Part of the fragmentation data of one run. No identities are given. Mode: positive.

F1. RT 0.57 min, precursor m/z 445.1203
142.948 3
164.930 5
260.119 3
306.831 6
328.851 8
346.862 5
364.856 6
389.315 3
398.815 17
400.853 5
408.984 7
416.825 100
426.773 7
434.824 17
436.780 3
439.839 6

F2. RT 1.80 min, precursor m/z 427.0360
136.075 6
212.055 3
213.086 2
241.117 3
244.081 4
253.117 4
269.112 73
271.128 29
283.128 3
285.107 6
299.123 11
300.130 6
427.035 100

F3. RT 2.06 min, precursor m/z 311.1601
103.038 3
120.080 100
146.081 15
164.091 13
191.117 13
219.112 7
293.114 5
293.149 20
311.163 51

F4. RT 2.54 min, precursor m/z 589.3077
70.065 14
117.054 4
183.149 18
211.143 6
247.080 12
264.107 6
269.112 4
282.117 22
287.123 6
361.160 9
379.170 100
380.173 20

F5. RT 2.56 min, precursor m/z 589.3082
70.065 14
117.054 4
183.149 17
211.143 5
247.080 12
264.107 7
269.113 4
282.117 20
287.124 6
287.158 6
361.160 8
379.170 100
380.173 9

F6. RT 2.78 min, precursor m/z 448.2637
129.102 100

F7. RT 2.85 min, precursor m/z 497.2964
70.065 4
183.148 7
190.107 18
211.143 8
287.159 100
288.162 13

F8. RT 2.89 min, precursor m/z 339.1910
120.080 4
190.107 4
191.111 6
192.113 6
321.143 6
339.194 100

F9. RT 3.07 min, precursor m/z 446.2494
70.065 10
144.066 4
183.148 10
211.143 10
218.103 6
236.111 14
333.164 100
446.254 19

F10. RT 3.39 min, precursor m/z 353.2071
86.096 80
103.038 10
120.080 80
222.112 35
233.164 20
237.124 4
240.123 100
250.106 3
321.107 4
333.137 6
335.122 6
335.159 10
335.196 22
353.210 60

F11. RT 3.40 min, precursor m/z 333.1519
316.190 1
333.151 100

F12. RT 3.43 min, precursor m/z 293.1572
105.033 4
171.120 91
172.124 7
275.146 5
293.157 100

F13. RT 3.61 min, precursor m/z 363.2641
70.065 1
255.158 1
263.138 1
264.142 1
317.162 1
318.134 1
332.110 1
345.144 1
345.182 1
346.130 2
346.166 1
346.201 1
363.263 100

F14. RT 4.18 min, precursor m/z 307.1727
185.136 100
186.139 8
248.114 4
307.173 69

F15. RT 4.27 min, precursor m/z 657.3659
657.364 100

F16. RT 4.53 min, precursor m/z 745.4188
745.416 100
745.583 3

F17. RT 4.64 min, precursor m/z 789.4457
789.443 100
789.566 3
789.624 3

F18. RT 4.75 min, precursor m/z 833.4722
833.468 100
833.602 4
833.665 3

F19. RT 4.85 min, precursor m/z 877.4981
184.074 1
877.495 100

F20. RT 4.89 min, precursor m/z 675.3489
176.106 24
177.111 3
206.117 3
216.102 1
234.112 3
293.148 1
601.346 25
602.350 10
675.346 100

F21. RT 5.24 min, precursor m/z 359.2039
164.068 1
167.055 1
211.087 1
238.216 1
239.082 1
243.139 1
256.227 5
267.138 1
271.133 1
279.095 1
282.083 1
285.148 1
295.133 1
295.170 1
299.130 1
299.166 1
313.145 1
313.181 1
327.043 2
341.144 1
341.177 1
359.203 100

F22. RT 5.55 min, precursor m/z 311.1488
187.110 8
191.106 14
205.122 26
209.116 9
215.106 9
219.101 8
219.133 9
227.194 8
233.116 77
237.110 14
237.145 15
247.132 10
251.127 18
261.111 15
265.121 9
265.142 100
266.092 7
279.120 9
283.101 8
283.132 8
283.171 9
293.139 7

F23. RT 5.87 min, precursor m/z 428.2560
252.159 1
288.136 1
337.154 1
348.288 1
392.279 6
393.282 2
428.255 100

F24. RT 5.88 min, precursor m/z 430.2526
252.159 1
290.132 1
337.154 1
338.157 1
392.279 4
393.282 3
430.253 100

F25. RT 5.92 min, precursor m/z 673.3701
103.039 2
120.080 2
140.877 1
156.101 4
159.080 1
176.106 37
177.114 4
184.074 2
206.118 5
234.112 5
585.352 34
586.349 2
646.102 1
673.369 100

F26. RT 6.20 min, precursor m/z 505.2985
103.039 4
109.065 3
110.096 4
117.054 4
123.080 3
133.101 3
147.080 3
149.096 3
159.080 3
165.090 3
205.086 3
231.139 3
377.156 3
377.192 4
395.185 3
413.194 4
423.214 3
433.240 6
487.185 4
487.235 4
487.322 4
505.301 100

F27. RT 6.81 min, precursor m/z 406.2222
97.101 3
103.038 31
103.054 4
107.085 3
120.080 100
125.096 12
131.049 4
166.086 12
170.118 4
203.043 3
203.127 10
204.047 4
205.085 4
207.092 5
208.095 6
222.112 70
272.164 23
290.175 6
300.160 4
304.190 12
374.197 11
406.228 55

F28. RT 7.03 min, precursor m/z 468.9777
169.013 6
174.067 13
175.075 5
176.078 1
186.015 2
193.158 1
300.971 1
324.061 1
326.950 1
327.049 1
342.072 1
468.976 100

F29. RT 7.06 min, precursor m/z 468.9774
169.013 5
174.067 12
175.075 5
176.078 1
186.015 2
300.971 1
324.062 1
326.950 1
342.072 1
468.976 100

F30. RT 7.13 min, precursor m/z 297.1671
145.101 7
193.121 19
195.117 7
195.138 11
205.122 7
210.149 13
223.075 9
223.111 7
223.133 9
223.150 8
237.127 10
237.164 9
251.106 7
251.145 14
251.181 9
255.139 11
261.148 9
269.154 9
269.190 8
279.138 15
279.176 11
297.164 100

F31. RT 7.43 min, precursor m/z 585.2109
50.900 5
59.024 5
132.911 6
144.948 5
204.876 6
210.899 6
293.107 100
294.816 6
395.359 6
467.154 6
485.216 6
493.153 6

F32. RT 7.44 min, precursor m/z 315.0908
314.341 35
315.090 100
315.344 10

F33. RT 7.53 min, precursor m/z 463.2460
95.085 55
109.101 70
117.054 63
121.101 62
129.054 57
131.086 66
133.101 82
135.081 61
145.101 81
147.117 66
149.096 67
151.112 56
159.117 100
161.096 62
177.091 60
179.107 57
205.123 76
231.138 56
335.146 90
335.184 69
353.210 60
445.216 63

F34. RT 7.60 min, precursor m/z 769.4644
656.403 3
674.425 8
691.428 7
692.432 25
693.425 5
709.440 27
710.442 87
711.444 21
751.440 5
752.453 15
769.460 100

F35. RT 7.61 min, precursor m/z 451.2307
83.048 2
95.085 1
121.100 1
135.079 1
149.095 1
165.031 8
175.015 2
231.078 3
275.067 2
313.119 2
321.028 3
331.130 44
331.157 1
339.037 5
369.179 3
377.090 15
387.192 13
395.101 21
433.152 11
451.228 100

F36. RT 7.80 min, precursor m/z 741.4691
663.434 4
664.429 2
681.444 19
682.447 11
683.451 2
723.453 3
724.463 1
741.465 100

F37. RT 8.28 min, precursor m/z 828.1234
346.185 8
373.207 4
386.216 4
466.278 12
536.320 100
537.323 14
538.335 33
539.338 5
572.299 6
664.232 5

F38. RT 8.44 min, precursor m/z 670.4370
60.045 4
85.028 4
104.107 4
127.039 3
184.072 14
206.102 4
224.112 4
310.309 14
328.320 26
346.330 100
370.331 6
388.341 8
472.361 3
490.370 6
506.309 3
508.383 7

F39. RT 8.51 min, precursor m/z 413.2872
155.143 1
240.232 1
413.286 100

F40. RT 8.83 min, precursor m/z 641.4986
184.073 100
185.077 20

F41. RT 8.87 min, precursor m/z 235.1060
111.053 22
151.039 55
152.042 3
235.106 100

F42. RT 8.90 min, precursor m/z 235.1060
111.053 17
151.039 46
235.105 100

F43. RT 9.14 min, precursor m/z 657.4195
104.107 1
184.073 3
255.120 3
285.130 29
286.134 1
297.130 4
343.131 1
395.276 26
396.278 2
657.417 100

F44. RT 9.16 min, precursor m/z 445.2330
267.120 4
269.135 19
270.138 2
317.112 22
318.115 2
409.255 32
410.258 7
445.231 100

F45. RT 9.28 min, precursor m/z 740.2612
104.107 3
132.101 5
190.107 5
320.169 4
400.231 9
401.236 4
440.263 6
574.372 100
575.376 82
576.383 48
577.389 29
578.396 8
612.346 6
740.261 4

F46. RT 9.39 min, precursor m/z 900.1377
65.899 3
132.100 11
190.109 7
248.150 6
320.170 7
360.197 3
387.224 4
400.231 9
426.246 3
440.260 4
494.309 8
520.322 3
572.356 100
574.371 88
576.384 8
608.339 11
610.345 7
736.235 9
738.256 8

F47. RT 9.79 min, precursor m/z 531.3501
513.281 1
531.349 100

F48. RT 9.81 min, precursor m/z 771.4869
86.096 1
104.107 1
184.073 18
771.484 100

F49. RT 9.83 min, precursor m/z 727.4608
727.457 100

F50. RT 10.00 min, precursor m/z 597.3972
225.109 8
264.268 1
285.130 15
286.133 2
335.255 4
395.276 27
396.279 6
597.395 100

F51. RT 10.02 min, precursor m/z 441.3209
71.085 12
83.085 5
85.101 9
89.059 60
107.070 6
109.101 6
121.064 82
121.101 5
133.085 54
135.080 24
135.116 6
147.080 19
149.096 17
163.111 6
165.090 57
209.116 15
247.205 15
291.230 20
315.180 9
423.284 5
423.323 6
441.323 100

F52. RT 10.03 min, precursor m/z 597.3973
225.109 2
285.130 48
286.133 6
335.254 12
336.258 2
395.275 7
396.279 1
597.395 100

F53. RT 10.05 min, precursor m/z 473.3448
473.284 19
473.342 100

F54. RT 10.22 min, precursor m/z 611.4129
117.036 3
262.252 4
285.129 2
299.145 64
300.149 6
335.254 14
395.276 3
611.411 100

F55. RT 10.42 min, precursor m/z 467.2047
198.964 42
242.954 31
311.089 52
312.092 6
355.078 100
356.082 12
467.203 93

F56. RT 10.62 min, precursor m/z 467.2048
198.964 41
242.954 33
311.089 52
312.092 5
355.045 4
355.079 100
356.083 13
467.204 95

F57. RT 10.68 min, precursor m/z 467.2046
198.964 58
242.954 40
311.089 63
312.092 3
355.078 100
356.082 7
467.203 68

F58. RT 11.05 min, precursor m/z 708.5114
55.968 15
66.067 15
74.017 15
114.100 17
149.191 21
218.239 17
227.200 45
236.149 79
377.360 15
418.507 18
428.334 33
439.203 21
446.344 78
454.352 30
472.361 100
480.361 30
495.264 93
498.373 97
541.524 18
551.322 48
587.405 45
650.175 17

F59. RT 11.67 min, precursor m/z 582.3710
327.077 3
397.155 20
398.157 4
467.233 61
468.236 17
537.310 100
538.314 34

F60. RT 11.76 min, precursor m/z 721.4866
91.039 4
279.058 3
283.225 6
311.257 3
323.084 9
341.263 4
365.030 2
367.280 4
385.291 12
397.273 18
429.318 13
465.249 2
467.260 48
469.276 21
473.441 3
493.277 12
493.415 2
495.289 15
495.714 3
603.142 2
610.403 3
721.488 100

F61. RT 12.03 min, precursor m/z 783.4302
270.985 11
273.179 9
329.026 5
555.218 100
556.221 21
783.426 48

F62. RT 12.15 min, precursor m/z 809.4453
270.985 16
273.178 7
288.995 3
299.195 9
329.026 7
555.219 100
581.235 61
809.441 77

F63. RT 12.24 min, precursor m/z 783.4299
270.985 11
273.179 8
329.026 6
555.219 100
556.222 24
783.426 43

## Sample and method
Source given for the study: environmental samples
Acquired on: LTQ Orbitrap Elite
Preparation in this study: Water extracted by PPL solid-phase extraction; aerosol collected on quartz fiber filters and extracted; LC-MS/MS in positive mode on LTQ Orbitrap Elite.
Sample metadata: latitude and longitude as deposited: 32.58 N, 117.13 W; extract: PPL solid-phase extraction; setting: surf zone; method: LC-MS/MS positive mode, LTQ Orbitrap Elite; material: seawater or river water; site: Imperial Beach
Data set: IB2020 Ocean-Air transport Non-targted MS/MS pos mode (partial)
